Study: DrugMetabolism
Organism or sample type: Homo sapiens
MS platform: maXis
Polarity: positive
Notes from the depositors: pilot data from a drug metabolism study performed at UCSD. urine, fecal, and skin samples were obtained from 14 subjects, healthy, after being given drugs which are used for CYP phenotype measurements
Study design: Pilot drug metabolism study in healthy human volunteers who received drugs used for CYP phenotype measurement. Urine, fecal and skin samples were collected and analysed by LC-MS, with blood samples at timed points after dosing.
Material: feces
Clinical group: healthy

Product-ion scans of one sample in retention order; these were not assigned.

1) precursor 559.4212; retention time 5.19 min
mzs = { 123.035, 159.115, 189.152, 231.783, 313.040, 314.213, 373.241, 417.318, 427.358, 456.796, 475.058, 502.359, 538.790, 541.354, 543.383, 553.841, 557.286, 557.370, 557.416, 557.455, 557.904, 559.414 };
intensities = { 29, 27, 33, 31, 21, 20, 23, 28, 23, 28, 20, 26, 35, 22, 20, 29, 36, 58, 38, 40, 26, 1000 };

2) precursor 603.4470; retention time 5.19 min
mzs = { 138.903, 182.120, 231.135, 254.920, 261.088, 280.202, 283.150, 287.199, 290.117, 313.217, 337.109, 365.139, 381.004, 383.210, 439.299, 463.347, 478.277, 584.388, 585.403, 595.377, 601.440, 603.443 };
intensities = { 58, 42, 39, 47, 31, 33, 45, 38, 39, 50, 47, 41, 34, 36, 38, 45, 44, 41, 36, 39, 50, 1000 };

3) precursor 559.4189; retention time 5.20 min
mzs = { 199.106, 208.106, 233.144, 297.071, 313.207, 319.262, 336.107, 395.366, 402.305, 436.199, 508.285, 519.301, 543.359, 555.519, 556.289, 556.402, 556.514, 557.343, 557.385, 557.468, 557.513, 559.419 };
intensities = { 31, 33, 50, 33, 36, 38, 38, 38, 35, 52, 42, 33, 31, 35, 40, 83, 52, 47, 71, 64, 57, 1000 };

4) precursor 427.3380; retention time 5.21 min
mzs = { 85.056, 121.093, 149.090, 149.133, 151.074, 151.141, 159.111, 177.174, 181.192, 189.129, 217.056, 217.162, 260.177, 263.168, 328.245, 354.156, 365.149, 369.295, 384.205, 409.342, 425.301, 427.340 };
intensities = { 34, 40, 52, 40, 69, 38, 41, 38, 46, 81, 69, 41, 46, 43, 36, 40, 41, 207, 40, 110, 45, 1000 };

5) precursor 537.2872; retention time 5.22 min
mzs = { 147.078, 193.110, 207.133, 223.144, 235.053, 237.136, 259.043, 269.015, 389.348, 416.207, 422.171, 422.261, 435.304, 465.252, 488.159, 496.354, 508.240, 519.398, 534.357, 535.358, 535.431, 537.286 };
intensities = { 40, 45, 36, 40, 37, 39, 51, 42, 45, 42, 40, 67, 54, 37, 44, 82, 53, 45, 44, 44, 39, 1000 };

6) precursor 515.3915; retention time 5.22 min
mzs = { 114.134, 138.893, 169.040, 175.114, 246.015, 330.247, 369.285, 387.246, 388.200, 389.298, 404.342, 436.316, 457.368, 477.215, 479.317, 483.275, 512.329, 512.387, 512.421, 513.200, 513.355, 515.391 };
intensities = { 57, 29, 35, 34, 29, 35, 51, 30, 40, 30, 37, 40, 44, 37, 39, 44, 71, 32, 51, 57, 202, 1000 };

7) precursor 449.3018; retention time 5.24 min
mzs = { 159.026, 161.102, 239.147, 249.228, 252.183, 337.102, 338.309, 353.235, 356.173, 372.201, 388.875, 410.270, 415.215, 429.378, 431.351, 433.213, 437.184, 446.764, 447.035, 447.296, 447.369, 449.299 };
intensities = { 74, 71, 153, 68, 68, 91, 68, 79, 91, 68, 68, 79, 74, 76, 105, 76, 76, 82, 108, 122, 94, 1000 };

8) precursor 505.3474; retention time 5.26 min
mzs = { 142.058, 151.067, 163.105, 173.132, 199.095, 228.142, 306.185, 316.670, 326.096, 337.112, 343.225, 350.333, 367.193, 392.322, 437.213, 485.265, 502.345, 502.385, 502.828, 503.337, 503.417, 505.349 };
intensities = { 45, 53, 37, 55, 43, 51, 59, 49, 47, 96, 41, 39, 78, 41, 41, 61, 41, 88, 47, 182, 47, 1000 };

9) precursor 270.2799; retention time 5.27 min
mzs = { 95.076, 109.094, 270.278 };
intensities = { 66, 51, 1000 };

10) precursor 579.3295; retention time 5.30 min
mzs = { 180.985, 188.988, 219.000, 235.000, 237.050, 244.983, 262.996, 263.998, 275.069, 281.007, 319.056, 337.069, 375.119, 393.134, 394.130, 449.190, 505.253, 506.258, 523.264, 524.270, 577.346, 579.334 };
intensities = { 324, 95, 68, 393, 194, 118, 1000, 153, 95, 63, 375, 65, 272, 101, 74, 517, 281, 114, 104, 90, 68, 577 };

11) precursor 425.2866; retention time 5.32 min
mzs = { 159.007, 165.159, 178.998, 180.984, 189.165, 210.141, 215.180, 217.188, 245.093, 300.258, 339.305, 423.224, 423.287, 423.338, 425.290 };
intensities = { 58, 45, 45, 35, 37, 45, 68, 33, 37, 35, 33, 37, 35, 49, 1000 };

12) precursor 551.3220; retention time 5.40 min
mzs = { 82.942, 193.119, 211.090, 250.165, 263.236, 279.219, 299.343, 306.150, 310.277, 331.298, 339.112, 351.793, 357.252, 389.341, 393.267, 449.252, 451.266, 469.275, 477.250, 528.664, 549.293, 551.318 };
intensities = { 41, 40, 38, 36, 51, 46, 48, 51, 35, 51, 35, 44, 36, 44, 49, 51, 116, 36, 41, 60, 90, 1000 };

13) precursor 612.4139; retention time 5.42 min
mzs = { 135.114, 142.939, 162.885, 196.861, 215.143, 261.219, 283.261, 292.257, 317.266, 338.352, 356.071, 371.021, 405.108, 484.384, 557.364, 573.383, 586.257, 591.461, 593.004, 609.322, 609.399, 612.413 };
intensities = { 56, 56, 79, 65, 65, 73, 56, 54, 59, 54, 59, 56, 73, 79, 70, 70, 62, 62, 56, 99, 82, 1000 };

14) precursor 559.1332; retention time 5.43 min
mzs = { 125.930, 223.063, 224.060, 225.062, 227.057, 267.155, 287.013, 301.061, 331.317, 357.061, 364.227, 372.100, 373.100, 381.198, 409.291, 417.256, 429.295, 544.236, 552.764, 557.257, 557.387, 559.132 };
intensities = { 14, 62, 14, 36, 14, 16, 25, 21, 15, 29, 21, 32, 44, 15, 18, 14, 20, 21, 16, 14, 16, 1000 };

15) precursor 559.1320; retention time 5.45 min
mzs = { 126.021, 162.906, 207.106, 223.061, 227.166, 249.985, 251.127, 287.007, 287.184, 293.185, 295.237, 300.017, 355.075, 373.093, 374.100, 394.791, 469.247, 519.313, 538.416, 539.250, 557.294, 559.131 };
intensities = { 42, 42, 78, 100, 35, 37, 35, 40, 40, 48, 40, 37, 43, 51, 46, 43, 37, 37, 42, 35, 58, 1000 };

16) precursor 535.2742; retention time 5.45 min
mzs = { 223.063, 224.061, 226.045, 227.163, 268.965, 285.007, 298.148, 301.057, 303.181, 329.011, 355.067, 356.073, 371.090, 372.096, 449.228, 497.811, 510.333, 519.285, 532.363, 532.394, 533.377, 535.268 };
intensities = { 117, 46, 46, 50, 77, 63, 65, 50, 59, 65, 283, 63, 96, 69, 46, 54, 59, 48, 61, 134, 79, 1000 };

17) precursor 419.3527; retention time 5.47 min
mzs = { 97.055, 137.057, 138.064, 139.140, 154.056, 163.075, 177.089, 191.103, 203.032, 217.194, 251.104, 280.887, 302.228, 341.266, 359.219, 363.178, 399.295, 401.342, 402.349, 417.213, 417.329, 419.350 };
intensities = { 56, 648, 61, 94, 52, 186, 1000, 220, 49, 52, 72, 81, 49, 74, 61, 56, 54, 105, 103, 61, 52, 144 };

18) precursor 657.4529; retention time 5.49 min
mzs = { 95.076, 115.073, 179.151, 333.307, 337.106, 351.763, 355.196, 356.157, 359.221, 364.340, 372.058, 375.045, 467.833, 487.389, 590.262, 591.200, 637.371, 650.022, 654.386, 655.303, 655.461, 657.450 };
intensities = { 65, 65, 85, 58, 83, 60, 49, 78, 49, 63, 65, 49, 47, 67, 69, 49, 74, 54, 56, 92, 76, 1000 };

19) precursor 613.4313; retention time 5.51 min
mzs = { 80.941, 160.067, 190.911, 229.078, 278.278, 283.046, 380.781, 400.777, 402.977, 427.144, 482.340, 513.345, 577.478, 587.263, 592.467, 593.134, 610.324, 610.455, 610.571, 611.397, 611.897, 613.431 };
intensities = { 53, 64, 53, 51, 49, 47, 74, 53, 49, 51, 45, 45, 47, 66, 61, 51, 61, 55, 100, 217, 70, 1000 };

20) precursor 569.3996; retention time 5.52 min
mzs = { 115.965, 137.055, 183.136, 220.133, 263.137, 276.157, 284.267, 335.223, 363.267, 383.197, 413.224, 428.147, 437.362, 459.376, 498.397, 514.262, 530.330, 566.382, 566.904, 567.303, 567.408, 569.404 };
intensities = { 47, 54, 63, 63, 80, 77, 66, 44, 75, 59, 52, 56, 61, 59, 44, 47, 96, 98, 73, 61, 47, 1000 };

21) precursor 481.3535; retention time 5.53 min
mzs = { 133.104, 182.033, 200.024, 210.063, 226.102, 229.139, 249.197, 277.194, 301.179, 321.256, 337.028, 393.251, 422.260, 423.196, 438.125, 441.286, 446.940, 474.849, 479.230, 479.307, 479.348, 481.358 };
intensities = { 43, 49, 43, 45, 49, 53, 47, 39, 39, 41, 59, 41, 65, 41, 43, 41, 41, 53, 76, 61, 47, 1000 };

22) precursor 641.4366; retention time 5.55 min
mzs = { 121.014, 137.054, 152.997, 175.130, 217.099, 221.107, 248.208, 255.166, 265.184, 311.153, 323.081, 337.113, 338.108, 406.366, 473.241, 477.412, 600.335, 603.372, 627.745, 639.472, 639.579, 641.439 };
intensities = { 60, 71, 60, 60, 60, 105, 60, 92, 57, 57, 50, 60, 55, 55, 53, 76, 73, 64, 101, 50, 87, 1000 };

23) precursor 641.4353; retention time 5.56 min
mzs = { 168.098, 173.101, 177.117, 185.126, 206.132, 239.178, 305.154, 325.204, 335.228, 346.281, 360.744, 563.870, 569.905, 571.503, 604.006, 607.917, 623.643, 638.404, 638.955, 639.451, 639.900, 641.437 };
intensities = { 52, 75, 56, 54, 54, 49, 64, 75, 64, 52, 64, 71, 66, 59, 59, 59, 59, 80, 54, 169, 75, 1000 };

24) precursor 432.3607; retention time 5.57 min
mzs = { 121.095, 151.073, 153.008, 177.090, 191.112, 209.876, 220.140, 249.257, 260.003, 277.181, 293.983, 295.122, 304.974, 313.254, 335.293, 349.798, 369.881, 402.241, 414.352, 415.355, 424.766, 432.362 };
intensities = { 42, 252, 61, 65, 95, 38, 84, 38, 48, 38, 40, 38, 61, 48, 67, 53, 63, 65, 1000, 279, 50, 115 };

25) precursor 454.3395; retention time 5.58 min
mzs = { 149.055, 159.117, 169.098, 173.130, 177.111, 205.154, 217.193, 255.222, 261.149, 274.911, 285.176, 285.803, 305.236, 305.283, 317.221, 320.982, 338.110, 405.926, 434.299, 451.320, 452.353, 454.342 };
intensities = { 83, 80, 75, 60, 69, 54, 63, 54, 60, 66, 63, 54, 63, 109, 72, 72, 80, 60, 92, 57, 117, 1000 };

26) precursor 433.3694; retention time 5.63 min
mzs = { 85.023, 139.066, 151.071, 152.073, 167.087, 169.153, 191.104, 197.204, 205.108, 206.116, 212.006, 213.007, 213.218, 245.236, 281.105, 286.198, 304.151, 323.060, 325.226, 337.034, 416.353, 431.341 };
intensities = { 53, 48, 1000, 141, 44, 48, 165, 44, 44, 51, 61, 50, 46, 75, 116, 44, 44, 44, 46, 59, 50, 73 };

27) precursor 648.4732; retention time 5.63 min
mzs = { 99.075, 108.082, 115.074, 117.089, 133.079, 137.103, 175.129, 186.992, 199.022, 204.157, 233.168, 278.984, 332.166, 337.068, 337.106, 337.150, 338.112, 353.042, 432.267, 600.021, 646.448, 646.484 };
intensities = { 44, 109, 74, 70, 49, 44, 42, 49, 42, 50, 50, 47, 47, 75, 1000, 70, 152, 49, 40, 49, 44, 45 };

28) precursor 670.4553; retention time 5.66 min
mzs = { 99.110, 101.093, 145.066, 234.080, 310.218, 321.153, 364.957, 370.808, 393.811, 426.304, 429.090, 454.984, 641.057, 644.602, 655.279, 667.487, 667.563, 667.796, 668.118, 668.492, 668.796, 670.456 };
intensities = { 82, 74, 74, 96, 109, 88, 77, 125, 66, 66, 72, 72, 72, 69, 77, 128, 85, 226, 74, 141, 141, 1000 };

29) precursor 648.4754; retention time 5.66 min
mzs = { 99.072, 107.086, 108.078, 115.073, 117.086, 166.126, 167.120, 175.130, 188.110, 204.031, 204.096, 204.154, 233.173, 277.206, 291.217, 337.103, 338.107, 365.107, 516.429, 625.729, 645.428, 645.496 };
intensities = { 99, 52, 79, 72, 65, 129, 48, 201, 53, 48, 52, 97, 89, 48, 53, 1000, 85, 48, 48, 48, 75, 62 };

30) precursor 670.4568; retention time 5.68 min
mzs = { 155.097, 173.127, 271.207, 279.210, 326.128, 329.161, 352.744, 364.306, 445.066, 545.344, 644.209, 644.587, 654.129, 667.406, 667.457, 667.511, 667.558, 667.791, 668.124, 668.460, 668.500, 670.456 };
intensities = { 39, 38, 39, 55, 46, 47, 49, 41, 39, 49, 38, 62, 54, 69, 160, 78, 52, 47, 186, 101, 108, 1000 };

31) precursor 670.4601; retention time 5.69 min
mzs = { 115.071, 117.075, 221.135, 245.224, 301.704, 311.285, 338.783, 355.286, 365.132, 366.140, 381.243, 383.213, 389.257, 637.332, 667.284, 667.466, 667.796, 667.977, 668.123, 668.607, 668.815, 670.459 };
intensities = { 112, 78, 70, 60, 78, 57, 78, 68, 174, 57, 68, 57, 65, 86, 75, 242, 288, 75, 60, 75, 83, 1000 };

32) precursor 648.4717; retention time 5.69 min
mzs = { 101.088, 108.078, 115.071, 117.088, 166.123, 175.129, 204.152, 233.171, 292.194, 337.105, 338.108, 367.274, 425.330, 483.337, 602.309, 645.360, 646.461 };
intensities = { 46, 56, 44, 104, 47, 169, 49, 54, 33, 1000, 70, 38, 33, 49, 33, 32, 38 };

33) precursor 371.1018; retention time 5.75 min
mzs = { 76.999, 178.962, 222.022, 243.024, 265.106, 267.000, 284.980, 285.010, 299.071, 300.066, 305.024, 305.240, 313.694, 314.814, 331.312, 350.769, 355.069, 356.073, 357.063, 358.061, 369.153, 369.349 };
intensities = { 42, 55, 48, 59, 46, 80, 46, 248, 65, 69, 53, 44, 46, 52, 55, 48, 1000, 187, 67, 42, 44, 65 };

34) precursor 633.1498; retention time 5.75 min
mzs = { 87.038, 189.127, 195.152, 223.062, 224.063, 225.038, 289.142, 297.083, 299.081, 337.107, 355.070, 356.068, 357.068, 359.059, 371.100, 373.100, 375.090, 430.103, 447.115, 448.126, 631.434, 633.149 };
intensities = { 15, 15, 16, 46, 16, 24, 14, 36, 33, 15, 49, 42, 59, 18, 15, 86, 28, 26, 16, 26, 18, 1000 };

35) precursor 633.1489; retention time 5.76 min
mzs = { 87.040, 101.091, 117.090, 133.084, 137.103, 152.068, 190.891, 203.125, 223.073, 224.056, 301.058, 355.082, 357.064, 371.100, 373.101, 431.089, 447.119, 629.462, 629.733, 630.471, 631.411, 633.151 };
intensities = { 28, 29, 37, 28, 38, 25, 31, 47, 48, 43, 28, 44, 59, 63, 92, 28, 30, 65, 27, 43, 58, 1000 };

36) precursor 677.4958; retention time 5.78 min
mzs = { 115.074, 117.086, 137.107, 166.122, 167.131, 173.112, 175.133, 224.164, 233.170, 255.150, 298.273, 337.101, 347.262, 357.277, 365.139, 366.140, 425.306, 493.388, 499.209, 639.457, 675.367, 675.423 };
intensities = { 72, 154, 110, 81, 78, 104, 284, 81, 93, 81, 87, 455, 128, 96, 1000, 241, 113, 99, 78, 107, 75, 87 };

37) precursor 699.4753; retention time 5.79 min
mzs = { 81.024, 115.067, 166.131, 177.097, 192.140, 213.124, 253.193, 259.105, 310.241, 353.294, 370.324, 385.198, 389.250, 430.952, 435.741, 526.349, 538.988, 619.442, 642.978, 695.615, 697.476, 699.485 };
intensities = { 67, 52, 61, 48, 63, 79, 52, 75, 71, 52, 52, 92, 54, 67, 48, 69, 52, 67, 98, 52, 77, 1000 };

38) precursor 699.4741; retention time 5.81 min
mzs = { 87.041, 117.084, 149.046, 157.118, 228.223, 233.153, 235.137, 243.188, 258.143, 264.179, 273.188, 417.414, 436.264, 452.005, 659.141, 665.587, 679.446, 696.514, 696.986, 697.486, 697.558, 699.477 };
intensities = { 61, 59, 57, 50, 57, 72, 57, 50, 72, 76, 52, 65, 54, 78, 52, 74, 57, 89, 118, 94, 87, 1000 };

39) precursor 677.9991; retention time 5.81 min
mzs = { 97.104, 99.074, 108.079, 117.088, 137.084, 137.104, 157.118, 166.122, 175.133, 223.912, 233.174, 233.207, 262.201, 291.188, 321.232, 337.100, 338.112, 360.253, 365.137, 366.140, 485.346, 675.469 };
intensities = { 61, 97, 183, 151, 71, 109, 141, 237, 237, 76, 172, 74, 116, 69, 67, 214, 92, 61, 1000, 200, 82, 92 };

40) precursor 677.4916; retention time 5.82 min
mzs = { 99.076, 115.071, 117.087, 137.104, 166.124, 175.130, 233.176, 234.175, 262.190, 262.217, 295.260, 337.104, 338.106, 339.141, 365.136, 366.143, 367.259, 483.350, 484.404, 495.318, 510.333, 673.485 };
intensities = { 106, 131, 254, 186, 100, 190, 161, 61, 119, 61, 57, 483, 94, 59, 1000, 358, 94, 82, 65, 61, 65, 90 };

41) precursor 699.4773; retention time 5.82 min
mzs = { 81.024, 127.076, 186.121, 195.135, 221.156, 244.166, 245.168, 259.156, 263.137, 275.191, 312.212, 313.188, 323.224, 337.107, 338.116, 339.147, 501.119, 533.304, 554.355, 621.414, 650.009, 699.474 };
intensities = { 49, 47, 55, 44, 60, 51, 60, 40, 46, 49, 60, 51, 67, 56, 64, 44, 46, 49, 49, 42, 46, 1000 };

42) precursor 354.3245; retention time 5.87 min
mzs = { 84.084, 93.040, 95.009, 97.041, 117.072, 131.087, 132.089, 135.077, 147.079, 149.084, 219.171, 234.075, 268.298, 285.016, 293.269, 295.294, 296.294, 313.293, 314.287, 331.302, 332.303, 349.316 };
intensities = { 72, 86, 145, 76, 112, 112, 82, 86, 253, 92, 92, 72, 79, 79, 72, 181, 115, 329, 69, 1000, 188, 125 };

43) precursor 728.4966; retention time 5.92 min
mzs = { 81.026, 101.095, 117.086, 196.976, 232.848, 244.164, 247.080, 306.278, 337.073, 337.104, 338.110, 389.258, 389.287, 461.354, 505.327, 621.423, 669.043, 679.484, 685.442, 686.436, 726.019, 728.497 };
intensities = { 42, 36, 41, 38, 45, 37, 47, 37, 45, 233, 72, 37, 36, 42, 80, 37, 41, 96, 72, 71, 62, 1000 };

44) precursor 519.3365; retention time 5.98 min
mzs = { 180.869, 183.032, 207.106, 232.048, 235.053, 250.158, 291.117, 299.060, 347.175, 348.181, 351.249, 403.239, 406.187, 447.322, 459.304, 460.306, 481.289, 491.343, 491.823, 516.285, 517.362, 517.386 };
intensities = { 88, 116, 85, 105, 119, 102, 377, 95, 997, 214, 143, 609, 92, 85, 1000, 173, 116, 88, 88, 99, 218, 235 };

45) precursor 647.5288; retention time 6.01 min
mzs = { 119.954, 123.115, 147.079, 151.078, 155.107, 156.986, 175.122, 182.994, 243.025, 255.231, 261.168, 312.278, 337.106, 338.107, 353.266, 357.278, 358.278, 506.396, 511.862, 552.545, 611.507, 644.518 };
intensities = { 74, 74, 84, 84, 71, 61, 65, 77, 65, 68, 77, 97, 1000, 61, 61, 384, 226, 77, 61, 58, 103, 71 };

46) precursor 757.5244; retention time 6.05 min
mzs = { 117.085, 131.064, 175.129, 186.122, 198.124, 273.197, 311.719, 319.277, 360.747, 383.279, 432.758, 496.326, 524.524, 693.974, 713.866, 717.731, 718.513, 738.561, 755.291, 755.546, 755.588, 757.518 };
intensities = { 64, 39, 42, 53, 47, 42, 50, 41, 39, 59, 44, 39, 41, 38, 42, 42, 38, 47, 39, 61, 68, 1000 };

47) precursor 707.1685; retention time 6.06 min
mzs = { 167.050, 225.047, 287.007, 297.088, 299.071, 300.092, 301.060, 356.069, 357.065, 361.029, 365.139, 371.104, 372.103, 373.100, 374.095, 429.095, 431.089, 432.089, 445.099, 447.123, 705.519, 707.171 };
intensities = { 49, 57, 30, 30, 26, 28, 49, 38, 41, 49, 104, 43, 45, 99, 29, 28, 68, 28, 29, 48, 25, 1000 };

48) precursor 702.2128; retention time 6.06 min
mzs = { 167.051, 223.062, 224.060, 225.044, 281.049, 285.006, 297.077, 298.083, 299.062, 300.064, 355.070, 356.073, 359.029, 371.101, 372.099, 373.100, 429.087, 430.091, 431.095, 445.119, 446.120, 447.116 };
intensities = { 173, 321, 118, 179, 167, 165, 323, 108, 233, 155, 1000, 297, 430, 839, 375, 325, 510, 229, 130, 357, 187, 233 };

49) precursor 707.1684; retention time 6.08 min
mzs = { 175.132, 181.046, 227.039, 299.058, 337.099, 342.019, 355.067, 356.072, 357.063, 359.029, 360.029, 365.135, 371.097, 372.102, 373.101, 431.093, 432.087, 445.116, 446.125, 447.118, 448.122, 707.167 };
intensities = { 39, 25, 26, 31, 25, 27, 40, 44, 97, 37, 26, 88, 60, 90, 114, 39, 28, 59, 59, 76, 37, 1000 };

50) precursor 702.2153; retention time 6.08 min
mzs = { 167.053, 223.060, 224.062, 225.048, 239.098, 285.010, 297.086, 299.064, 300.061, 301.067, 355.069, 356.068, 357.071, 359.026, 371.101, 372.109, 429.092, 430.085, 431.090, 445.118, 446.122, 447.128 };
intensities = { 149, 501, 169, 295, 169, 393, 281, 397, 207, 139, 1000, 678, 393, 576, 936, 651, 220, 224, 142, 420, 234, 190 };

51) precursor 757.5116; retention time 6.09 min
mzs = { 99.075, 118.088, 186.120, 189.020, 236.128, 292.215, 331.239, 337.106, 389.237, 401.079, 427.289, 445.237, 564.383, 568.405, 578.251, 679.292, 706.857, 754.178, 755.046, 755.120, 755.618, 757.519 };
intensities = { 32, 33, 32, 31, 37, 30, 48, 50, 40, 37, 30, 32, 51, 30, 31, 31, 38, 34, 59, 42, 56, 1000 };

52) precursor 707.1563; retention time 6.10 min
mzs = { 149.040, 173.118, 208.909, 209.031, 313.219, 337.098, 339.097, 356.068, 357.072, 358.058, 365.135, 366.142, 371.105, 372.111, 373.103, 381.330, 407.341, 448.107, 687.143, 687.450, 691.714, 704.333 };
intensities = { 185, 193, 170, 178, 178, 215, 185, 267, 326, 274, 1000, 215, 193, 193, 326, 304, 185, 237, 178, 222, 185, 237 };

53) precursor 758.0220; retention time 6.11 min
mzs = { 81.066, 163.104, 234.179, 244.164, 273.190, 337.104, 349.737, 357.289, 379.185, 385.256, 389.241, 394.761, 474.262, 475.010, 649.445, 671.501, 755.023, 755.459, 755.559, 756.397, 756.506, 758.022 };
intensities = { 97, 82, 73, 73, 100, 388, 85, 70, 100, 100, 76, 70, 103, 70, 136, 79, 85, 73, 76, 79, 239, 1000 };

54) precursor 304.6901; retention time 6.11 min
mzs = { 116.967, 139.982, 171.974, 173.971, 207.066, 218.903, 220.869, 227.915, 234.890, 250.883, 261.100, 261.179, 261.893, 273.192, 280.902, 282.902, 293.184, 294.182, 298.896, 299.915, 303.139 };
intensities = { 233, 417, 1000, 233, 233, 155, 262, 165, 262, 184, 223, 281, 214, 175, 466, 379, 243, 184, 155, 204, 379 };

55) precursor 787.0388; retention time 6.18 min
mzs = { 117.089, 172.084, 215.175, 273.103, 273.185, 291.215, 315.675, 349.257, 360.249, 365.138, 444.230, 485.727, 503.318, 621.449, 645.000, 675.373, 721.999, 763.946, 784.037, 784.387, 784.564, 787.037 };
intensities = { 65, 73, 53, 75, 98, 53, 78, 58, 63, 75, 58, 73, 70, 126, 58, 55, 68, 75, 78, 55, 65, 1000 };

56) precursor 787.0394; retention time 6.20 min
mzs = { 80.943, 99.069, 175.130, 215.144, 216.148, 233.178, 244.158, 337.104, 365.140, 370.823, 390.254, 417.210, 430.777, 436.317, 447.247, 495.152, 613.328, 636.989, 783.641, 784.596, 785.534, 787.035 };
intensities = { 53, 46, 129, 46, 62, 63, 46, 63, 88, 46, 46, 44, 42, 44, 48, 42, 42, 42, 53, 123, 150, 1000 };

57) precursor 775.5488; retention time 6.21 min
mzs = { 81.024, 99.077, 117.089, 157.097, 175.129, 177.112, 185.113, 186.120, 206.137, 215.143, 233.181, 243.163, 244.165, 273.185, 302.209, 389.241, 445.276, 505.339, 563.376, 678.468, 679.464, 771.499 };
intensities = { 159, 341, 358, 301, 454, 169, 235, 139, 182, 268, 427, 351, 1000, 401, 132, 229, 129, 212, 199, 129, 265, 142 };

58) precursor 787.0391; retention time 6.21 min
mzs = { 95.044, 157.099, 163.017, 186.124, 267.012, 273.183, 291.215, 338.102, 361.025, 365.140, 373.142, 389.249, 447.294, 563.371, 742.974, 745.488, 748.705, 783.536, 784.077, 784.548, 785.527, 787.037 };
intensities = { 104, 74, 64, 62, 69, 72, 111, 62, 64, 79, 77, 104, 84, 96, 74, 86, 86, 64, 114, 69, 358, 1000 };

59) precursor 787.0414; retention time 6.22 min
mzs = { 157.125, 186.115, 331.749, 339.064, 365.122, 389.261, 390.250, 418.789, 428.226, 465.401, 467.332, 494.909, 496.811, 658.583, 720.068, 781.802, 783.890, 784.542, 784.871, 785.034, 785.536, 787.041 };
intensities = { 68, 47, 72, 58, 53, 78, 47, 49, 68, 57, 58, 55, 57, 55, 64, 51, 70, 144, 51, 58, 121, 1000 };

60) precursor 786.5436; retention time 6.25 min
mzs = { 119.065, 173.074, 213.099, 215.153, 230.963, 250.165, 337.104, 360.232, 445.234, 447.293, 449.322, 609.372, 665.373, 677.451, 718.945, 777.541, 782.940, 783.535, 783.592, 784.545, 784.603, 786.532 };
intensities = { 53, 51, 53, 53, 62, 64, 119, 57, 48, 62, 48, 66, 51, 55, 51, 55, 82, 192, 51, 70, 66, 1000 };
